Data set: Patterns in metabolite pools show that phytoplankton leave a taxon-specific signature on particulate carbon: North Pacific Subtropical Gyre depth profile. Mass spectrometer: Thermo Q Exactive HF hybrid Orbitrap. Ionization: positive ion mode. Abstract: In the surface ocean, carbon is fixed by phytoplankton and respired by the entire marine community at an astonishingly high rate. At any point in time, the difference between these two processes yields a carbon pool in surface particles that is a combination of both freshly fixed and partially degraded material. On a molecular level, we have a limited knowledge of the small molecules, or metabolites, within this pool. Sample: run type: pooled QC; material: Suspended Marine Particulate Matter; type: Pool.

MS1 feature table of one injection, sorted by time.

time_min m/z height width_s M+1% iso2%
3.46 213.185 2.7e4 13 - -
3.46 140.101 2.5e4 3 - -
3.46 124.051 2.5e4 28 - -
3.46 211.170 2.4e4 18 - -
3.46 195.102 2.1e4 6 - -
3.46 107.050 2.1e4 14 - -
3.46 230.065 1.9e4 26 - -
3.46 211.062 2.0e4 58 - -
3.47 122.072 2.7e5 200 - -
3.47 142.061 5.1e4 155 - -
3.48 111.522 2.7e4 9 - -
3.48 100.059 2.5e4 34 - -
3.48 177.164 1.9e4 6 - -
3.48 191.129 2.6e4 34 - -
3.48 366.203 2.0e4 3 - -
3.49 167.129 1.8e5 168 - -
3.49 165.114 1.4e5 178 - -
3.49 138.066 1.4e5 199 - -
3.49 169.145 1.1e5 175 - -
3.49 123.092 4.2e4 166 - -
3.49 206.140 3.9e4 108 - -
3.49 213.135 2.6e4 118 - -
3.49 110.080 2.5e4 29 - -
3.49 208.156 2.3e4 37 - -
3.49 138.103 1.8e5 177 - -
3.49 152.118 1.1e5 169 - -
3.49 107.061 6.0e4 177 - -
3.49 98.080 2.3e4 107 - -
3.49 193.145 2.0e4 26 - -
3.50 163.039 1.9e5 9 - -
3.50 270.043 3.0e4 4 - -
3.50 131.534 2.1e4 4 - -
3.51 433.030 8.0e4 45 - -
3.51 213.284 2.6e4 4 - -
3.51 332.218 2.6e4 4 - -
3.51 214.900 2.4e4 4 - -
3.51 105.070 2.2e4 62 - -
3.52 124.044 2.0e4 8 - -
3.52 171.101 2.2e4 8 - -
3.52 98.048 1.9e4 30 - -
